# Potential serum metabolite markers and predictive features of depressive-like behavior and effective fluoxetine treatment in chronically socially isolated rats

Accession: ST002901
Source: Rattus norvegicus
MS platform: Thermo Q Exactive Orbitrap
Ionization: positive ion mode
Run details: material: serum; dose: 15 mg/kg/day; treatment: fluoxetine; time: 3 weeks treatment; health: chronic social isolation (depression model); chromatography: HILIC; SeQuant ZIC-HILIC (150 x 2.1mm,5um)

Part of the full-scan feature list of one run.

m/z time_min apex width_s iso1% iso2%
269.1100 5.30 3.8e5 17 - -
399.1264 5.30 1.5e5 17 14 -
253.1175 5.30 1.5e5 23 - -
138.0911 5.30 1.1e5 43 - -
228.1954 5.30 1.1e5 43 - -
131.0159 5.30 9.6e4 33 - -
210.0911 5.30 8.2e4 36 - -
271.1282 5.30 7.3e4 20 - -
227.0426 5.30 6.8e4 17 - -
188.1278 5.30 6.0e4 20 - -
147.0762 5.30 5.9e4 20 - -
83.0514 5.30 5.7e4 50 - -
169.0968 5.30 5.5e4 23 - -
252.1069 5.30 5.2e4 33 - -
102.0370 5.30 5.0e4 40 - -
132.0112 5.30 4.9e4 33 - -
192.0320 5.30 4.8e4 30 - -
338.3408 5.30 4.8e4 26 - -
124.0755 5.30 4.3e4 152 - -
143.0812 5.30 4.2e4 20 - -
189.0799 5.30 4.1e4 50 - -
222.0965 5.30 3.6e4 33 - -
252.0349 5.30 3.4e4 36 - -
206.0654 5.30 3.2e4 33 - -
374.1912 5.30 3.1e4 46 - -
151.0460 5.30 3.0e4 17 - -
85.0105 5.30 3.0e4 79 - -
188.0915 5.30 3.0e4 36 - -
189.0793 5.30 2.8e4 56 - -
154.0859 5.30 2.8e4 13 - -
124.0967 5.30 2.8e4 13 - -
123.0803 5.30 2.7e4 79 - -
308.1694 5.30 2.5e4 40 - -
134.0262 5.30 2.3e4 36 - -
192.1377 5.30 2.2e4 40 - -
222.1486 5.30 2.2e4 40 - -
350.2316 5.30 2.2e4 26 - -
628.5358 5.30 2.1e4 23 - -
234.0969 5.30 1.9e4 30 - -
138.0547 5.30 1.9e4 27 - -
206.0842 5.35 4.0e5 33 10 6
162.0758 5.35 6.0e4 33 - -
395.1440 5.35 5.7e4 23 - -
182.0809 5.35 5.1e4 33 - -
156.0652 5.35 4.4e4 20 - -
86.0233 5.35 3.3e4 99 - -
100.0214 5.35 3.2e4 73 - -
318.2266 5.35 2.3e4 13 - -
290.1587 5.35 1.9e4 13 - -
210.1120 5.35 1.8e4 23 - -
132.1017 5.41 6.4e5 79 - -
183.0683 5.41 5.2e5 13 7 5
158.1173 5.41 3.4e5 17 10 -
512.4663 5.41 2.5e5 17 33 -
302.1703 5.41 4.7e4 20 - -
165.0578 5.41 4.3e4 13 - -
100.0391 5.41 4.3e4 129 - -
191.0448 5.41 4.1e4 23 - -
538.4814 5.41 3.9e4 13 - -
213.1231 5.41 2.3e4 26 - -
280.1383 5.41 2.1e4 20 - -
115.0752 5.41 1.8e4 53 - -
267.0580 5.46 1.6e5 17 - -
510.4504 5.46 1.5e5 17 - -
196.1692 5.46 1.3e5 20 - -
254.1104 5.46 1.2e5 26 - -
160.1329 5.46 7.1e4 17 - -
550.3914 5.46 4.9e4 23 - -
306.0997 5.46 4.8e4 26 - -
438.3570 5.46 3.6e4 17 - -
230.0114 5.46 3.6e4 20 - -
582.2888 5.46 3.5e4 17 - -
172.0423 5.46 3.1e4 26 - -
186.0757 5.46 2.7e4 30 - -
202.1070 5.46 2.2e4 23 - -
158.1285 5.46 2.2e4 23 - -
99.0632 5.46 2.1e4 66 - -
232.1287 5.52 1.6e6 20 10 1
245.0762 5.52 9.7e5 17 9 -
180.0652 5.52 6.3e5 17 11 -
215.1022 5.52 6.1e5 20 11 -
489.1452 5.52 3.0e5 17 - -
281.1059 5.52 2.6e5 23 13 -
173.0917 5.52 2.4e5 20 - -
329.1269 5.52 1.5e5 23 15 -
242.0321 5.52 1.4e5 23 - -
208.0638 5.52 1.2e5 26 - -
293.1122 5.52 8.4e4 17 - -
154.0608 5.52 7.3e4 17 - -
484.4349 5.52 7.1e4 13 - -
559.1751 5.52 6.3e4 13 - -
262.1026 5.52 5.5e4 13 - -
503.1279 5.52 5.4e4 17 - -
511.1275 5.52 5.1e4 17 - -
207.1125 5.52 3.9e4 30 - -
294.1170 5.52 3.1e4 13 - -
296.0427 5.52 2.3e4 17 - -
189.1231 5.52 2.2e4 13 - -
206.1018 5.52 2.1e4 27 - -
121.1010 5.52 2.0e4 50 - -
